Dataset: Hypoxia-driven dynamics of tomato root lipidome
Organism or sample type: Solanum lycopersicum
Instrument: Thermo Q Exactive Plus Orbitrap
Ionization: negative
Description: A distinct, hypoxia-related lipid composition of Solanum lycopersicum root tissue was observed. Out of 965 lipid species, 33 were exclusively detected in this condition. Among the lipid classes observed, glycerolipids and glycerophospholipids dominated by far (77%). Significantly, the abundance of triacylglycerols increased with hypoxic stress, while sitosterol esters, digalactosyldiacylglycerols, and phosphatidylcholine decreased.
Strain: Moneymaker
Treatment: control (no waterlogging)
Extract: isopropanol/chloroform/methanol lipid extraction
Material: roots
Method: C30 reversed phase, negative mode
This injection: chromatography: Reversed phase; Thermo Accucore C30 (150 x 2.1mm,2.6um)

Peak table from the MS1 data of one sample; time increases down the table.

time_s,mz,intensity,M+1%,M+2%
311,131.914,3.1e5,-,-
311,115.960,7.4e4,-,-
311,112.981,9.6e4,-,-
311,112.946,7.9e4,-,-
311,115.915,7.6e4,-,-
311,144.979,6.9e4,-,-
312,117.918,3.4e5,-,-
312,113.023,1.2e5,-,-
314,117.935,4.7e5,-,-
314,163.896,9.1e4,-,-
315,174.925,5.9e4,-,-
317,134.893,4.3e5,-,-
317,144.916,8.6e4,-,-
317,115.915,7.9e4,-,-
318,213.918,9.2e4,-,-
318,115.879,7.0e4,-,-
319,179.891,8.9e4,-,-
320,112.981,5.7e4,-,-
321,115.960,6.4e4,-,-
321,144.980,5.6e4,-,-
321,148.938,5.8e4,-,-
322,100.924,3.1e5,-,-
322,113.925,5.0e5,-,-
322,200.858,2.6e5,-,-
322,201.858,6.1e4,-,-
323,114.933,2.8e5,-,-
323,145.049,1.9e5,-,-
323,101.940,1.8e5,-,-
323,113.023,9.8e4,-,-
323,115.959,7.0e4,-,-
323,112.980,6.4e4,-,-
324,134.921,9.0e4,-,-
325,665.358,8.1e4,-,-
325,112.980,6.4e4,-,-
327,134.893,3.9e5,-,-
327,112.946,6.1e4,-,-
330,134.893,3.6e5,-,-
330,131.914,2.6e5,-,-
330,577.374,8.8e4,40,-
331,144.865,6.4e4,-,-
334,134.893,3.9e5,-,-
334,100.924,2.7e5,-,-
334,115.915,7.2e4,-,-
334,112.980,6.9e4,-,-
334,241.913,5.9e4,-,-
334,115.961,6.0e4,-,-
334,117.935,3.4e5,-,-
336,101.923,8.1e4,-,-
337,112.945,6.2e4,-,-
338,100.924,3.1e5,-,-
339,113.023,8.6e4,-,-
339,115.959,6.6e4,-,-
339,256.906,6.5e4,-,-
339,131.914,2.8e5,-,-
339,112.980,6.5e4,-,-
339,134.921,9.3e4,-,-
339,144.917,7.4e4,-,-
342,115.915,7.0e4,-,-
342,144.917,7.9e4,-,-
342,144.979,5.8e4,-,-
343,134.893,3.7e5,-,-
345,113.925,3.6e5,-,-
345,144.917,6.7e4,-,-
346,144.978,6.5e4,-,-
347,113.925,4.8e5,-,-
347,117.935,4.8e5,-,-
347,134.893,4.2e5,-,-
347,100.924,2.8e5,-,-
347,257.908,2.7e5,-,-
347,117.918,2.6e5,-,-
347,131.914,2.4e5,-,-
347,130.928,2.0e5,-,-
347,134.920,1.0e5,-,-
347,113.023,9.9e4,-,-
351,417.876,6.9e4,-,-
351,131.914,2.6e5,-,-
351,115.879,6.1e4,-,-
351,144.866,6.1e4,-,-
352,134.920,9.5e4,-,-
352,115.915,6.3e4,-,-
352,112.980,7.3e4,-,-
353,113.023,9.8e4,-,-
354,117.918,2.8e5,-,-
354,134.921,1.0e5,-,-
355,115.915,5.9e4,-,-
356,113.023,1.4e5,-,-
356,115.960,5.9e4,-,-
358,293.176,2.8e5,18,-
358,112.980,1.4e5,-,-
358,112.945,1.3e5,-,-
358,158.990,1.1e5,-,-
358,117.018,8.9e4,-,-
359,145.049,2.2e5,9,-
359,145.086,6.8e4,-,-
359,279.072,7.0e4,-,-
359,137.023,6.3e4,-,-
359,134.046,6.2e4,-,-
361,112.946,1.2e5,-,-
361,115.879,6.2e4,-,-
362,113.925,4.5e5,-,-
